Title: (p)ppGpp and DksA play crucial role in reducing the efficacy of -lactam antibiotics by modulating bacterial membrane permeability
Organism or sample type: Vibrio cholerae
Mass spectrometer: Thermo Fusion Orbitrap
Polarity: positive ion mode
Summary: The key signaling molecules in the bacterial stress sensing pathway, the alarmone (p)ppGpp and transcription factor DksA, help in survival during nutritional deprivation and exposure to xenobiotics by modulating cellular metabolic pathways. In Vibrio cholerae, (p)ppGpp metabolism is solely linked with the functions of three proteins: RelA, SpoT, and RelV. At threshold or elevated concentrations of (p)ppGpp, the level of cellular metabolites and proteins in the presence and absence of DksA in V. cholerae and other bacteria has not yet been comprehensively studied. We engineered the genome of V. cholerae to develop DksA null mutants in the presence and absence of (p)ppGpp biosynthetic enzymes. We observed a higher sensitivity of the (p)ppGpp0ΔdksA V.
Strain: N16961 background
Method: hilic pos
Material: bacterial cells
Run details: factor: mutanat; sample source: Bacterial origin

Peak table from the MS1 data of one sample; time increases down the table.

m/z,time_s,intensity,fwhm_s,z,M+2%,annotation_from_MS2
380.3366,66,1.2e5,7,-,-,
796.5690,66,1.2e5,7,-,-,
353.1964,66,1.1e5,9,-,-,
408.3675,66,9.7e4,5,-,-,
555.2353,66,9.5e4,9,-,-,
445.2927,66,7.7e4,7,-,-,
361.2363,66,7.0e4,7,-,-,
432.2382,68,2.4e7,7,1,4,
415.2116,68,1.4e7,7,1,4,
453.1675,68,1.2e7,7,1,6,
867.3713,68,1.3e6,7,-,-,
846.4421,68,1.2e6,5,-,-,
421.3172,68,1.1e6,9,1,4,
449.3487,68,4.0e5,11,1,-,
281.1384,68,3.4e5,7,-,-,C15H21O5+
119.0856,68,3.3e5,7,-,-,
387.1930,68,3.0e5,5,-,-,
437.1938,68,2.8e5,11,-,-,
517.2794,68,2.2e5,7,-,-,
295.1176,68,1.7e5,7,-,-,
397.2004,68,1.7e5,7,-,-,
556.4420,68,1.4e5,11,-,-,
135.0805,68,1.2e5,7,-,-,
599.3903,68,1.0e5,7,-,-,
512.4158,68,1.0e5,18,-,-,
708.4883,68,9.8e4,7,-,-,
515.2637,68,7.9e4,7,-,-,
667.9504,68,7.5e4,9,2,-,
664.4631,68,7.0e4,9,-,-,
473.2646,70,4.3e6,9,1,4,
460.2693,70,1.3e6,9,1,-,C26H38NO6+
526.3612,70,2.3e5,7,1,-,
244.2271,70,1.5e5,7,-,-,
448.2328,70,1.3e5,7,-,-,
681.4944,70,1.3e5,7,2,-,
659.4811,70,1.2e5,7,-,-,
637.4680,70,1.0e5,5,-,-,
623.4525,70,1.0e5,5,-,-,
526.4102,70,9.8e4,7,-,-,
593.4417,70,8.6e4,7,-,-,
601.4394,70,8.3e4,5,-,-,
472.3632,70,7.5e4,7,-,-,
311.2581,72,1.5e5,5,-,-,C19H35O3+
703.5071,72,1.4e5,7,2,-,
725.5203,72,1.4e5,7,2,-,
747.5336,72,1.3e5,7,2,-,
548.3933,72,1.3e5,7,3,-,
511.3029,72,1.2e5,5,-,-,
791.5597,72,1.0e5,7,2,-,
533.7178,72,1.0e5,5,-,-,
447.2012,72,8.8e4,7,-,-,
645.4655,72,8.6e4,7,2,-,
712.0065,72,8.1e4,7,-,-,
384.7723,74,8.4e5,7,2,-,
485.2874,74,4.0e5,7,1,-,C22H46O9P+
467.2768,74,2.8e5,7,-,-,
483.2717,74,2.6e5,7,1,-,C22H43O9P [M+H]+
592.4196,74,1.6e5,7,3,-,
465.2612,74,1.5e5,7,-,-,
563.0687,74,1.4e5,7,3,-,
607.0950,74,1.4e5,5,3,-,
578.0784,74,1.4e5,7,-,-,
621.7703,74,1.2e5,5,3,-,
733.5179,74,1.1e5,7,2,-,
636.4459,74,1.1e5,5,3,-,
553.7251,74,1.0e5,5,-,-,
813.5728,74,1.0e5,7,2,-,
835.5860,74,9.0e4,7,2,-,
777.5441,74,8.7e4,7,2,-,
755.5306,74,8.7e4,9,2,-,
139.9147,74,8.6e4,7,-,-,
521.2276,74,8.5e4,7,-,-,
539.0495,74,7.6e4,7,-,-,
858.1010,74,7.6e4,7,-,-,
578.4134,74,7.0e4,9,-,-,
524.3742,74,6.9e4,7,-,-,
316.2120,75,8.3e5,7,1,-,C16H30NO5+
501.3534,75,1.6e5,7,-,-,
845.5286,75,1.3e5,7,-,-,
597.7511,75,9.6e4,7,3,-,
583.0759,75,9.2e4,7,3,-,
406.7853,75,8.8e4,9,2,-,
612.4266,75,8.1e4,7,3,-,
651.1211,75,8.0e4,7,3,-,
345.1311,75,7.5e4,7,-,-,
499.3377,77,8.2e4,7,-,-,
529.3846,77,7.7e4,11,-,-,
690.5069,79,4.2e6,7,1,9,
716.5223,79,2.6e6,5,1,9,PE 34:2; C39H74NO8P [M+H]+
726.4467,79,3.0e5,7,1,-,
728.4629,79,2.7e5,7,1,-,
290.2690,81,5.3e6,5,1,-,C16H36NO3+
688.4912,81,4.3e6,7,1,-,
485.3585,81,1.6e6,7,1,5,
662.4754,81,1.2e6,7,1,-,
243.1829,81,1.2e6,7,2,-,
328.2594,81,3.0e5,5,-,-,
272.2585,81,2.5e5,11,-,-,C16H34NO2+
521.3354,81,2.2e5,9,1,22,
399.3582,81,1.7e5,5,-,-,
346.2224,81,1.5e5,9,-,-,
634.4439,81,1.3e5,5,-,-,
758.4967,81,1.1e5,9,-,-,
585.3747,81,1.1e5,7,-,-,
704.4860,81,1.0e5,5,-,-,
706.5022,81,9.0e4,5,-,-,
288.2897,81,8.9e4,7,-,-,
665.4957,81,7.7e4,5,-,-,
304.3000,83,1.6e7,5,1,2,C21H38N [M]+
274.2742,83,1.3e7,5,1,1,
332.3313,83,3.5e6,5,1,-,C23H42N [M]+
302.3055,83,2.4e6,5,1,-,
452.2773,83,2.2e6,5,-,-,LPE 16:1; C21H42NO7P [M+H]+
454.2928,83,1.7e6,5,1,-,
246.2428,83,1.2e6,7,1,-,C14H32NO2+
480.3084,83,1.0e6,5,1,-,LPE 18:1; C23H46NO7P [M+H]+
318.3003,83,8.7e5,7,1,-,
330.3367,83,5.7e5,5,1,-,C20H44NO2+
256.2999,83,4.1e5,5,-,-,
306.2638,83,3.2e5,7,1,-,
628.3824,83,3.1e5,7,2,-,
606.3692,83,3.0e5,7,2,-,
650.3957,83,2.8e5,7,2,-,
584.3563,83,2.8e5,7,2,-,
356.3523,83,2.6e5,5,-,-,
562.3432,83,2.5e5,7,2,-,
672.4086,83,2.5e5,7,2,-,
476.3065,83,2.4e5,5,1,-,
520.3327,83,2.4e5,5,-,-,
426.2615,83,2.3e5,5,-,-,
432.2803,83,2.2e5,5,1,-,
388.2541,83,2.2e5,5,1,-,
564.3589,83,2.0e5,5,1,-,
346.3315,83,2.0e5,7,-,-,
540.3302,83,1.9e5,7,2,-,
694.4218,83,1.8e5,7,2,-,
344.2279,83,1.8e5,7,-,-,
608.3850,83,1.7e5,5,1,-,
518.3171,83,1.4e5,7,2,-,
716.4349,83,1.4e5,7,2,-,
337.1048,83,1.4e5,7,-,-,
652.4115,83,1.3e5,5,1,-,
362.7590,83,1.3e5,5,2,-,
490.2331,83,1.3e5,5,-,-,
492.2486,83,1.2e5,5,-,-,
604.3539,83,1.2e5,5,1,-,
364.2611,83,1.2e5,5,-,-,
648.3801,83,1.2e5,5,1,-,
616.8343,83,1.2e5,7,2,-,
560.3276,83,1.1e5,5,1,-,
692.4061,83,1.1e5,5,-,-,
660.8601,83,1.1e5,7,2,-,
286.3104,83,1.1e5,5,-,-,
638.8472,83,1.1e5,7,2,-,
682.8734,83,9.6e4,7,2,-,
572.8081,83,9.1e4,7,2,-,
453.2096,83,8.8e4,7,-,-,
541.2620,83,8.8e4,5,-,-,
409.1834,83,8.7e4,7,-,-,
497.2358,83,8.3e4,5,-,-,
379.2489,83,8.2e4,5,2,-,
365.1572,83,7.7e4,9,-,-,
518.2643,83,7.3e4,5,-,-,
585.2883,83,7.1e4,7,-,-,
230.2479,84,2.1e5,7,1,-,
300.2018,84,1.0e5,12,-,-,
594.8210,84,9.6e4,7,2,-,
496.3039,84,8.5e4,7,2,-,
340.2597,86,3.8e6,23,1,2,C18H34N3O3+
378.2154,86,9.4e5,14,1,8,
491.2994,86,7.4e5,12,1,6,
398.3126,86,7.0e5,12,1,2,
511.3966,86,2.9e5,11,1,-,C26H51N6O4+
385.3173,86,1.3e5,19,1,-,
624.4806,86,1.1e5,11,1,-,
227.1755,88,4.6e6,18,1,1,C12H23N2O2+
453.3437,88,2.2e6,18,1,3,C24H45N4O4+
285.2286,88,1.9e6,12,1,1,
566.4276,88,1.2e6,14,1,6,
265.1314,88,1.2e6,14,1,8,
604.3834,88,2.9e5,12,1,-,
470.3701,88,2.2e5,21,1,-,
362.2414,88,2.0e5,12,1,-,
475.3254,88,1.8e5,9,1,-,C24H44N4NaO4+
249.1573,88,1.5e5,12,1,-,
583.4541,88,1.1e5,12,1,-,
357.2860,88,9.9e4,25,1,-,C18H37N4O3+
588.4095,88,9.6e4,9,-,-,
195.1227,88,6.9e4,16,-,-,
298.0969,90,1.7e5,23,1,5,5'-methylthioadenosine; C11H15N5O3S [M+H]+
679.5115,90,8.1e4,11,1,-,
272.2332,90,7.5e4,16,1,-,
123.0554,95,2.7e6,16,1,-,Nicotinamide; C6H6N2O [M+H]+
112.8958,98,2.4e5,23,-,-,
136.9402,98,1.2e5,32,-,-,
114.8928,98,8.1e4,23,-,-,
241.1547,102,7.5e4,20,1,-,C12H21N2O3+
79.0214,104,2.0e5,16,-,-,
192.1594,104,1.5e5,20,1,-,Triisopropanolamine; C9H21NO3 [M+H]+
754.9258,104,1.2e5,11,-,-,
752.9286,104,1.0e5,7,-,-,
756.9228,104,9.9e4,11,-,-,
311.0987,109,1.1e5,23,1,-,
168.0656,111,9.2e4,12,1,-,C8H10NO3+
176.0918,113,1.6e5,16,1,-,C7H14NO4+
158.0812,113,9.5e4,25,1,-,C7H12NO3+
730.0021,114,1.4e5,46,-,-,
733.9962,116,3.3e5,47,-,-,
218.2116,118,5.4e5,25,1,-,
332.3312,127,1.0e5,10,1,-,C23H42N [M]+
454.2929,127,8.3e4,14,1,-,
452.2773,128,9.3e4,16,1,-,LPE 16:1; C21H42NO7P [M+H]+
731.9991,130,2.7e5,47,-,-,
735.9933,132,2.7e5,47,-,-,
737.9904,132,1.6e5,47,1,46,
304.2999,134,3.8e5,12,1,2,C21H38N [M]+
658.0668,137,9.8e4,35,1,110,
713.0674,139,4.3e6,33,1,80,
711.0703,139,3.7e6,33,1,-,
717.0612,139,2.0e6,33,1,42,
709.0733,139,1.9e6,33,1,-,
707.0759,139,4.5e5,33,1,-,
551.0618,139,2.0e5,30,-,-,
550.0632,139,1.5e5,32,-,-,
873.0750,139,1.4e5,28,-,-,
872.0765,139,1.3e5,26,-,-,
605.0636,139,1.2e5,33,1,110,
609.0576,139,7.1e4,33,1,37,
285.0471,141,5.1e5,32,-,-,
552.0603,141,3.4e5,30,-,-,
283.0500,141,3.2e5,33,-,-,
553.0588,141,2.9e5,28,-,-,
554.0573,141,2.8e5,32,1,42,
336.0532,141,2.6e5,33,-,-,
721.0549,141,2.6e5,33,-,-,
716.0606,141,2.3e5,33,-,-,
177.0435,141,2.3e5,30,-,-,
179.0406,141,2.3e5,30,-,-,
499.0570,141,1.9e5,32,1,79,
393.0506,141,1.9e5,33,-,-,
391.0535,141,1.7e5,33,-,-,
874.0735,141,1.5e5,28,1,58,
497.0600,141,1.4e5,33,1,-,
871.0780,141,8.9e4,28,-,-,
662.0606,141,8.1e4,35,-,-,
181.0376,141,7.3e4,30,-,-,
503.0511,141,7.1e4,32,1,33,
338.0503,142,5.7e5,32,-,-,
340.0474,142,4.4e5,30,-,-,
287.0441,142,3.4e5,32,-,-,
446.0538,142,2.0e5,32,1,62,
342.0444,142,1.8e5,30,-,-,
444.0568,142,1.6e5,32,1,-,
289.0411,142,1.0e5,32,-,-,
395.0476,142,9.8e4,32,-,-,
389.0565,142,7.1e4,33,-,-,
326.1097,149,1.1e6,23,1,1,
754.9258,149,1.2e5,9,-,-,
756.9228,149,1.0e5,9,-,-,
752.9287,149,9.4e4,9,-,-,
152.0567,149,8.7e4,23,-,-,
231.1703,149,7.6e4,9,1,-,
124.0394,151,2.5e6,7,1,-,
364.0654,151,2.4e5,23,-,-,
136.0619,151,2.3e5,12,1,-,C5H6N5+
273.0843,153,1.2e5,14,1,-,C10H9N8O2+
137.0459,155,3.8e6,18,1,-,
159.0278,157,1.5e5,18,1,-,
175.0018,158,9.2e5,18,1,8,
268.1043,160,1.2e6,21,1,1,
733.9964,171,7.3e4,7,-,-,
246.2064,172,1.8e5,23,1,-,C13H28NO3+
166.0724,172,7.5e4,16,1,-,
314.0639,178,1.6e6,7,1,7,
276.1080,178,1.4e6,7,1,-,C11H18NO7+
298.0898,178,2.9e5,7,1,-,
334.1609,178,2.4e5,7,1,-,
321.1657,178,1.0e5,7,-,-,C13H25N2O7+
352.0196,178,1.0e5,7,-,-,
387.1511,180,7.4e4,7,-,-,
302.1964,187,7.5e6,7,1,1,
220.1180,187,4.0e5,7,1,-,pantothenic acid; C9H17NO5 [M+H]+
230.2479,187,3.5e5,9,1,-,
258.1700,187,1.5e5,7,-,-,C13H24NO4+
112.0507,190,2.5e6,18,1,-,
223.0939,190,1.6e6,18,1,-,C8H11N6O2+
150.0065,190,2.7e5,19,1,9,
139.0503,192,1.3e6,7,1,-,Urocanic acid; C6H6N2O2 [M+H]+
441.3323,194,2.4e5,9,1,4,C24H45N2O5+
288.2533,194,2.1e5,7,-,-,C16H34NO3+
174.1852,194,1.4e5,5,-,-,
202.2164,194,1.3e5,7,-,-,
244.2271,194,1.2e5,5,-,-,
221.1698,196,4.0e5,11,2,-,
259.1652,199,9.7e4,11,1,-,C12H23N2O4+
171.1491,199,7.6e4,28,1,-,C9H19N2O+
220.1179,203,7.3e4,9,-,-,C9H18NO5+
246.2426,208,6.9e4,9,1,-,
202.1801,210,1.4e7,19,1,1,4-Hydroxy-1-(2-hydroxyethyl)-2;2;6;6-tetramethylpiperidine; C11H23NO2 [M+H]+
439.3295,210,1.2e5,9,1,30,
307.0440,215,8.9e5,23,1,7,
137.0459,215,5.4e5,23,1,-,
372.2493,215,8.6e4,12,1,-,C18H34N3O5+
269.0880,217,3.5e5,23,1,-,
291.0699,217,7.7e4,23,1,-,
193.1434,219,8.0e4,230,-,-,C9H21O4+
285.0830,220,1.0e5,14,1,-,
323.0389,220,7.5e4,14,1,8,
393.2863,226,2.8e6,5,1,3,
376.2596,226,4.2e5,5,1,-,
434.3127,226,3.6e5,5,1,-,
414.2154,226,2.8e5,5,1,-,
432.2382,226,1.0e5,7,1,-,
449.3487,226,8.5e4,9,-,-,
754.9258,226,7.6e4,5,-,-,
421.3174,226,7.6e4,5,-,-,
756.9229,226,7.6e4,5,-,-,
112.0506,226,7.1e4,7,-,-,
302.1964,227,2.5e6,12,1,1,
152.0568,227,2.2e6,18,1,-,
303.1061,227,8.1e4,14,-,-,
190.0128,231,8.2e5,21,1,9,
174.0387,231,9.1e4,21,1,-,
139.0504,249,6.2e5,9,1,-,Urocanic acid; C6H6N2O2 [M+H]+
74.0966,249,8.5e4,209,-,-,
112.8958,254,2.6e5,213,-,-,
251.1853,254,8.5e4,340,-,-,C12H27O5+
80.0496,256,1.2e5,363,-,-,C5H6N+
150.1126,258,5.9e5,11,1,-,
393.2862,261,8.0e5,7,1,2,
376.2595,261,1.0e5,9,1,-,
434.3127,261,1.0e5,7,1,-,
414.2153,261,9.2e4,7,-,-,
114.8928,266,8.7e4,170,-,-,
120.0809,277,1.4e5,27,-,-,
394.2895,277,1.1e5,7,-,-,
166.0864,279,5.1e5,27,1,-,C9H12NO2+
86.0966,284,1.3e5,37,1,-,
434.3127,284,7.7e4,7,-,-,
132.1021,286,6.1e5,37,1,-,
323.0389,286,8.3e4,9,-,-,
285.0830,286,6.9e4,11,-,-,
194.9456,289,8.5e4,18,-,-,
306.0809,295,7.8e4,18,1,-,C10H13N5NaO5+
284.0992,297,1.0e6,16,1,1,C10H14N5O5+
322.0550,297,8.2e5,19,1,7,C10H13KN5O5+
152.0568,297,2.8e5,18,1,-,C5H6N5O+
136.0618,300,1.2e5,105,-,-,C5H6N5+
434.3127,307,7.1e4,9,1,-,
143.1180,314,2.9e5,7,1,-,C7H15N2O+
229.1547,314,8.6e4,12,1,-,C11H21N2O3+
118.0864,316,8.1e5,12,1,-,
241.2037,316,3.9e5,7,2,-,
156.0422,316,1.1e5,12,1,7,
176.1394,316,7.5e4,12,-,-,
150.0584,318,1.9e5,12,1,-,Methionine; C5H11NO2S [M+H]+
186.1601,318,8.1e4,7,-,-,
158.1540,320,1.7e6,7,1,-,
300.2778,321,8.6e4,5,2,-,
239.1060,329,1.6e5,7,1,-,4-(2-Hydroxyethyl)-1-piperazineethanesulfonic acid; C8H18N2O4S [M+H]+
199.1805,329,6.9e4,14,1,-,C11H23N2O+
277.0619,329,6.9e4,7,-,-,
185.1649,330,2.5e5,7,1,-,C10H21N2O+
118.0864,332,3.0e5,11,-,-,
72.0809,332,8.0e4,11,-,-,
182.0812,334,2.1e5,9,1,-,C9H12NO3+
116.0708,339,6.0e5,9,1,-,
258.1700,339,3.0e5,9,1,-,C13H24NO4+
247.0577,339,1.2e5,16,-,-,
159.1128,339,8.3e4,9,-,-,C7H15N2O2+
158.0125,339,7.2e4,50,1,-,
140.0020,343,2.4e5,50,1,-,
86.0966,343,1.2e5,9,-,-,C5H12N+
165.0509,343,8.0e4,53,1,16,
181.0285,345,2.2e5,50,-,-,
215.2230,345,8.6e4,37,-,-,C11H27N4+
158.0924,345,7.7e4,9,-,-,C6H12N3O2+
203.2230,346,1.5e5,30,1,-,Spermine; C10H26N4 [M+H]+
136.9403,348,2.9e5,37,1,15,
200.0230,348,7.5e4,37,-,-,
234.9172,348,7.2e4,32,-,-,
786.1645,357,7.5e4,7,-,-,
810.1332,357,7.3e4,9,1,-,Acetyl-CoA; C23H38N7O17P3S [M+H]+
261.1445,359,1.4e5,9,-,-,
143.0816,359,1.3e5,9,-,-,
355.0115,359,1.1e5,7,1,56,
680.1100,361,1.7e5,7,1,-,C20H32N3O19P2+
194.1176,361,1.0e5,55,1,-,C11H16NO2+
718.0661,361,7.9e4,7,-,-,
470.0474,361,7.6e4,9,-,-,
560.0792,362,1.6e6,9,1,4,C15H24N5O14P2+
598.0350,362,3.8e5,9,1,-,
635.9910,362,1.4e5,7,1,17,
719.3094,362,1.2e5,7,1,-,
582.0611,362,1.0e5,9,-,-,C15H23N5NaO14P2+
608.0889,364,5.4e5,7,1,-,
223.9722,364,2.7e5,7,-,-,
646.0448,364,2.3e5,7,-,-,
90.0551,364,2.0e5,7,-,-,
104.1071,364,1.9e5,9,-,-,C5H14NO [M]+
